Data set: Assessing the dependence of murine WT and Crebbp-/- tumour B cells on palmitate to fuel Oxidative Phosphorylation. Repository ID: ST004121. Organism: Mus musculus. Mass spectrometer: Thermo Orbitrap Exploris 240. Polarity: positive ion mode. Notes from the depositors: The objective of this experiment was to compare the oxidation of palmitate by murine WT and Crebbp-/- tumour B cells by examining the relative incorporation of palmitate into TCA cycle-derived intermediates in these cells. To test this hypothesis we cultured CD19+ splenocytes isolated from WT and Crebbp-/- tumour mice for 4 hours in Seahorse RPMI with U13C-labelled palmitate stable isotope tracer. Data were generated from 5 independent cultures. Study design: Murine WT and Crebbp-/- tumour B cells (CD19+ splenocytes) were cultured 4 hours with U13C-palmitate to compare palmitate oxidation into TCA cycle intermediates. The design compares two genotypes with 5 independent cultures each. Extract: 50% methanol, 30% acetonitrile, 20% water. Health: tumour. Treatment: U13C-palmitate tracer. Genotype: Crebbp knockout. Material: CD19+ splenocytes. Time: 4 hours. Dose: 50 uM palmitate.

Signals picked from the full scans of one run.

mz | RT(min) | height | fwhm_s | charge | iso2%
340.895 | 15.16 | 1.4e5 | 9 | - | -
780.835 | 15.16 | 1.3e5 | 12 | - | -
675.341 | 15.16 | 1.2e5 | 13 | - | -
203.085 | 15.16 | 1.1e5 | 30 | - | -
128.973 | 15.16 | 1.0e5 | 12 | - | -
656.803 | 15.16 | 9.8e4 | 7 | - | -
813.777 | 15.16 | 9.4e4 | 10 | - | -
790.323 | 15.16 | 9.4e4 | 10 | 2 | -
75.201 | 15.16 | 9.2e4 | 5 | - | -
666.323 | 15.16 | 7.7e4 | 7 | - | -
186.957 | 15.16 | 7.3e4 | 13 | - | -
79.725 | 15.16 | 6.7e4 | 6 | - | -
209.973 | 15.16 | 6.6e4 | 7 | - | -
213.036 | 15.16 | 6.4e4 | 11 | - | -
85.220 | 15.16 | 5.5e4 | 8 | - | -
698.794 | 15.18 | 1.2e6 | 10 | 1 | 5
358.919 | 15.18 | 1.1e6 | 12 | - | -
842.804 | 15.18 | 8.6e5 | 10 | 1 | -
811.804 | 15.18 | 8.1e5 | 11 | 1 | -
685.830 | 15.18 | 6.9e5 | 10 | 1 | -
658.775 | 15.18 | 5.5e5 | 11 | - | -
601.848 | 15.18 | 3.5e5 | 9 | - | -
612.839 | 15.18 | 2.8e5 | 12 | - | -
802.785 | 15.18 | 2.5e5 | 9 | - | -
812.305 | 15.18 | 2.0e5 | 8 | 2 | -
539.847 | 15.18 | 1.8e5 | 9 | - | -
79.648 | 15.18 | 1.7e5 | 10 | - | -
686.331 | 15.18 | 1.6e5 | 9 | 2 | -
823.296 | 15.18 | 1.1e5 | 9 | 2 | -
865.288 | 15.18 | 9.8e4 | 7 | 2 | -
77.206 | 15.18 | 9.6e4 | 9 | - | -
739.314 | 15.18 | 9.2e4 | 15 | - | -
603.820 | 15.18 | 8.5e4 | 11 | - | -
360.897 | 15.18 | 7.9e4 | 7 | - | -
82.090 | 15.18 | 7.4e4 | 10 | - | -
86.537 | 15.18 | 6.2e4 | 12 | - | -
636.793 | 15.19 | 1.1e6 | 10 | 1 | -
212.936 | 15.19 | 9.8e5 | 13 | - | -
758.821 | 15.19 | 8.3e5 | 10 | 1 | -
727.821 | 15.19 | 7.8e5 | 10 | 1 | -
314.903 | 15.19 | 7.3e5 | 12 | - | -
769.812 | 15.19 | 7.3e5 | 12 | 1 | -
592.805 | 15.19 | 6.8e5 | 10 | 1 | -
760.794 | 15.19 | 6.7e5 | 11 | 1 | -
696.821 | 15.19 | 5.5e5 | 7 | 1 | -
862.813 | 15.19 | 5.5e5 | 11 | 1 | 10
720.776 | 15.19 | 4.9e5 | 11 | - | -
398.885 | 15.19 | 4.4e5 | 9 | - | -
705.839 | 15.19 | 4.2e5 | 12 | 1 | -
663.848 | 15.19 | 3.8e5 | 8 | - | -
804.758 | 15.19 | 3.2e5 | 11 | - | -
707.812 | 15.19 | 2.9e5 | 13 | - | -
895.786 | 15.19 | 2.8e5 | 13 | - | -
833.786 | 15.19 | 2.7e5 | 6 | - | -
843.305 | 15.19 | 2.3e5 | 8 | 2 | -
70.317 | 15.19 | 2.2e5 | 10 | - | -
885.296 | 15.19 | 1.6e5 | 8 | 2 | -
854.296 | 15.19 | 1.5e5 | 16 | - | -
72.759 | 15.19 | 1.4e5 | 5 | - | -
317.916 | 15.19 | 1.1e5 | 8 | - | -
645.811 | 15.19 | 1.0e5 | 11 | - | -
729.794 | 15.19 | 1.0e5 | 9 | - | -
466.856 | 15.19 | 9.6e4 | 11 | - | -
308.886 | 15.19 | 9.4e4 | 10 | - | -
748.332 | 15.19 | 9.4e4 | 10 | - | -
655.332 | 15.19 | 8.8e4 | 11 | - | -
624.331 | 15.19 | 7.7e4 | 7 | - | -
234.073 | 15.19 | 5.9e4 | 8 | - | -
100.721 | 15.19 | 5.5e4 | 9 | - | -
822.795 | 15.21 | 1.3e6 | 11 | 1 | 4
674.839 | 15.21 | 7.8e5 | 11 | 1 | -
212.033 | 15.21 | 7.3e5 | 12 | - | -
643.839 | 15.21 | 6.1e5 | 9 | 1 | -
782.776 | 15.21 | 4.7e5 | 11 | - | -
747.831 | 15.21 | 3.9e5 | 10 | - | -
749.803 | 15.21 | 3.4e5 | 9 | - | -
864.786 | 15.21 | 2.7e5 | 14 | - | -
791.794 | 15.21 | 2.7e5 | 7 | - | -
623.829 | 15.21 | 2.7e5 | 9 | - | -
844.777 | 15.21 | 2.4e5 | 11 | - | -
764.740 | 15.21 | 2.4e5 | 11 | - | -
420.867 | 15.21 | 2.4e5 | 12 | - | -
634.821 | 15.21 | 2.3e5 | 6 | - | -
718.803 | 15.21 | 2.2e5 | 6 | - | -
354.896 | 15.21 | 2.1e5 | 10 | - | -
256.059 | 15.21 | 2.0e5 | 17 | - | -
382.879 | 15.21 | 1.9e5 | 12 | - | -
717.332 | 15.21 | 1.7e5 | 12 | - | -
826.740 | 15.21 | 1.7e5 | 9 | - | -
252.025 | 15.21 | 1.5e5 | 11 | - | -
742.758 | 15.21 | 1.5e5 | 9 | - | -
875.776 | 15.21 | 1.5e5 | 7 | - | -
88.979 | 15.21 | 1.4e5 | 10 | - | -
102.974 | 15.21 | 1.2e5 | 13 | - | -
528.856 | 15.21 | 1.2e5 | 10 | - | -
250.949 | 15.21 | 1.1e5 | 6 | - | -
266.897 | 15.21 | 9.7e4 | 12 | - | -
561.829 | 15.21 | 9.1e4 | 10 | - | -
175.133 | 15.21 | 8.4e4 | 14 | - | -
85.221 | 15.21 | 8.3e4 | 12 | - | -
824.768 | 15.21 | 7.4e4 | 10 | - | -
731.753 | 15.21 | 5.7e4 | 18 | - | -
455.865 | 15.21 | 5.4e4 | 8 | - | -
853.795 | 15.22 | 7.4e5 | 9 | - | -
442.901 | 15.22 | 6.2e5 | 13 | - | -
780.803 | 15.22 | 4.9e5 | 10 | 1 | -
665.821 | 15.22 | 3.7e5 | 10 | - | -
831.813 | 15.22 | 3.3e5 | 9 | 1 | -
590.857 | 15.22 | 2.6e5 | 12 | - | -
168.942 | 15.22 | 2.4e5 | 7 | - | -
759.323 | 15.22 | 2.3e5 | 8 | 2 | -
801.314 | 15.22 | 2.0e5 | 9 | - | -
779.834 | 15.22 | 1.7e5 | 10 | - | -
382.905 | 15.22 | 1.5e5 | 11 | - | -
771.785 | 15.22 | 1.3e5 | 8 | - | -
633.349 | 15.22 | 1.3e5 | 7 | - | -
711.758 | 15.22 | 1.1e5 | 5 | - | -
464.857 | 15.22 | 1.1e5 | 8 | - | -
550.838 | 15.22 | 1.0e5 | 10 | - | -
76.076 | 15.22 | 8.9e4 | 320 | - | -
740.785 | 15.22 | 8.8e4 | 5 | - | -
832.315 | 15.22 | 8.6e4 | 13 | 2 | -
896.288 | 15.22 | 7.4e4 | 14 | - | -
613.340 | 15.22 | 6.3e4 | 12 | - | -
667.794 | 15.22 | 5.9e4 | 12 | - | -
202.081 | 15.22 | 5.4e4 | 11 | - | -
789.822 | 15.24 | 4.1e5 | 9 | - | -
106.972 | 15.24 | 3.9e5 | 17 | - | -
381.878 | 15.24 | 3.4e5 | 12 | - | -
559.856 | 15.24 | 2.1e5 | 10 | - | -
770.314 | 15.24 | 1.8e5 | 14 | 2 | -
644.340 | 15.24 | 1.6e5 | 6 | - | -
612.871 | 15.24 | 1.6e5 | 7 | - | -
226.993 | 15.24 | 1.2e5 | 14 | - | -
697.323 | 15.24 | 1.1e5 | 9 | - | -
579.866 | 15.24 | 9.3e4 | 11 | - | -
855.767 | 15.24 | 9.2e4 | 14 | - | -
292.909 | 15.24 | 9.1e4 | 17 | - | -
359.896 | 15.24 | 8.7e4 | 11 | - | -
519.838 | 15.24 | 8.5e4 | 9 | - | -
591.358 | 15.24 | 8.3e4 | 10 | - | -
616.816 | 15.24 | 8.3e4 | 11 | - | -
541.820 | 15.24 | 8.0e4 | 8 | - | -
659.779 | 15.24 | 6.0e4 | 10 | - | -
128.951 | 15.25 | 7.0e5 | 6 | - | -
168.952 | 15.25 | 2.1e5 | 6 | - | -
298.923 | 15.25 | 1.0e5 | 12 | - | -
316.921 | 15.25 | 9.1e4 | 12 | - | -
252.932 | 15.25 | 8.1e4 | 8 | - | -
312.908 | 15.25 | 7.1e4 | 6 | - | -
638.798 | 15.25 | 6.6e4 | 8 | - | -
444.851 | 15.25 | 6.3e4 | 5 | - | -
128.958 | 15.27 | 1.4e5 | 11 | - | -
128.933 | 15.27 | 1.4e5 | 13 | - | -
687.803 | 15.27 | 1.1e5 | 5 | - | -
582.273 | 15.27 | 8.2e4 | 17 | - | -
530.816 | 15.27 | 6.2e4 | 5 | - | -
234.914 | 15.30 | 7.0e5 | 6 | - | -
168.951 | 15.30 | 1.4e5 | 5 | - | -
128.957 | 15.31 | 3.8e5 | 6 | - | -
316.189 | 15.31 | 5.7e4 | 11 | - | -
144.927 | 15.33 | 2.9e5 | 5 | - | -
212.087 | 15.33 | 7.7e4 | 8 | - | -
406.203 | 15.34 | 8.8e4 | 11 | - | -
140.972 | 15.34 | 5.5e4 | 12 | - | -
682.826 | 15.39 | 7.9e4 | 6 | - | -
819.791 | 15.41 | 9.1e4 | 5 | - | -
850.791 | 15.41 | 8.9e4 | 5 | - | -
777.799 | 15.41 | 8.5e4 | 5 | - | -
861.782 | 15.41 | 8.0e4 | 6 | - | -
808.799 | 15.41 | 7.7e4 | 5 | - | -
766.808 | 15.41 | 7.7e4 | 5 | - | -
735.808 | 15.41 | 6.6e4 | 6 | - | -
724.818 | 15.41 | 6.3e4 | 6 | - | -
194.085 | 15.42 | 3.7e5 | 8 | - | -
212.088 | 15.42 | 1.5e5 | 19 | - | -
816.787 | 15.42 | 1.3e5 | 5 | - | -
827.778 | 15.42 | 6.1e4 | 4 | - | -
714.768 | 15.42 | 5.8e4 | 7 | - | -
838.768 | 15.42 | 5.7e4 | 5 | - | -
462.821 | 15.44 | 2.0e5 | 7 | - | -
732.804 | 15.44 | 1.6e5 | 6 | - | -
440.838 | 15.44 | 1.5e5 | 7 | - | -
502.839 | 15.44 | 1.5e5 | 7 | - | -
648.822 | 15.44 | 1.4e5 | 6 | - | -
564.839 | 15.44 | 1.4e5 | 7 | - | -
670.804 | 15.44 | 1.3e5 | 6 | - | -
480.857 | 15.44 | 1.1e5 | 7 | - | -
586.821 | 15.44 | 1.1e5 | 7 | - | -
692.786 | 15.44 | 1.0e5 | 6 | - | -
502.813 | 15.44 | 8.8e4 | 6 | - | -
568.785 | 15.44 | 8.8e4 | 7 | - | -
754.786 | 15.44 | 8.6e4 | 5 | - | -
710.822 | 15.44 | 7.0e4 | 6 | - | -
546.803 | 15.44 | 6.2e4 | 6 | - | -
630.786 | 15.44 | 5.4e4 | 6 | - | -
250.892 | 15.45 | 1.2e6 | 8 | 1 | 9
194.118 | 15.45 | 1.0e6 | 15 | - | -
290.884 | 15.45 | 8.6e5 | 7 | - | -
356.856 | 15.45 | 5.2e5 | 7 | - | -
